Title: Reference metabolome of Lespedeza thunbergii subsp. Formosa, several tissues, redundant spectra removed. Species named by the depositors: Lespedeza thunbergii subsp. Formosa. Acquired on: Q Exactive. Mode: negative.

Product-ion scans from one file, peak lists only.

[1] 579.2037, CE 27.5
148.0523 <40>
214.0634 <90>
215.0712 <32>
319.0974 <78>
320.0335 <58>
331.0614 <28>
333.0426 <51>
336.1013 <29>
337.1089 <172>
347.0568 <84>
348.0643 <37>
349.0728 <146>
371.0935 <35>
372.1016 <35>
375.0881 <41>
389.1037 <283>
390.1103 <84>
579.2034 <1000>

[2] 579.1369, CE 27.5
57.0334 <103>
59.0126 <104>
71.0127 <167>
75.0075 <62>
85.0284 <1000>
87.0077 <148>
89.0232 <57>
96.9590 <84>
129.0188 <110>
133.0133 <53>
134.0363 <60>
139.0393 <48>
147.0291 <75>
191.0195 <477>
209.0301 <916>
237.0617 <145>
387.1099 <134>
579.1392 <47>

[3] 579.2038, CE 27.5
148.0526 <34>
149.0601 <63>
214.0636 <70>
215.0710 <40>
255.1031 <40>
319.0977 <90>
320.0331 <37>
333.0408 <39>
336.0981 <27>
337.1087 <178>
347.0561 <56>
348.0646 <36>
349.0724 <118>
372.1010 <30>
375.0857 <29>
389.1039 <196>
390.1096 <66>
579.2035 <1000>

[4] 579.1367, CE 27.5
57.0334 <141>
59.0126 <89>
85.0284 <776>
123.0443 <84>
129.0187 <148>
134.0366 <228>
146.0366 <81>
158.0367 <78>
159.0446 <161>
191.0195 <567>
193.0502 <131>
281.0825 <105>
295.0623 <113>
310.0851 <138>
325.1088 <108>
387.1094 <1000>
388.1127 <120>
579.1368 <112>

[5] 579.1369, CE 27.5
57.0334 <120>
71.0128 <106>
85.0284 <777>
129.0187 <141>
134.0367 <133>
159.0446 <99>
191.0195 <720>
209.0301 <490>
298.0488 <226>
313.0363 <132>
327.0492 <132>
369.0616 <165>
387.1094 <1000>
388.1125 <127>
399.0734 <145>
459.0943 <349>
489.1071 <103>
579.1372 <653>

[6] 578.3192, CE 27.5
61.9872 <1000>
80.9640 <20>
96.9591 <31>
280.2368 <26>

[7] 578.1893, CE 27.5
59.0127 <764>
61.9871 <112>
69.0334 <68>
71.0127 <804>
73.0284 <86>
85.0285 <173>
89.0234 <710>
97.0285 <77>
101.0235 <208>
113.0235 <185>
125.0237 <258>
131.0343 <186>
149.0450 <278>
161.0453 <113>
269.0452 <106>
270.0504 <94>
293.0885 <1000>
518.1675 <80>

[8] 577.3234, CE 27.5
59.0127 <891>
61.9872 <143>
71.0127 <119>
73.0284 <36>
75.0076 <35>
85.0284 <57>
89.0234 <47>
101.0235 <94>
113.0236 <49>
268.0381 <96>
269.0460 <409>
270.0497 <43>
293.0468 <38>
293.0891 <35>
439.2713 <39>
457.2815 <53>
517.3024 <28>
577.3240 <1000>

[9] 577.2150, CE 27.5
59.0126 <854>
71.0127 <460>
75.0076 <458>
85.0284 <160>
89.0234 <400>
101.0235 <289>
113.0235 <170>
119.0340 <140>
129.0188 <114>
165.0399 <703>
205.1231 <364>
249.1135 <337>
268.0382 <112>
269.0460 <601>
293.0461 <155>
397.1518 <111>
429.1775 <324>
577.2227 <1000>

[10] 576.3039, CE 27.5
61.9872 <1000>
80.9641 <22>
278.2214 <25>

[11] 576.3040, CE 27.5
61.9872 <1000>
269.0462 <21>
278.2212 <21>

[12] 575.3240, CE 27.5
123.0444 <770>
124.0477 <29>
153.0552 <1000>
154.0583 <40>
279.2331 <34>
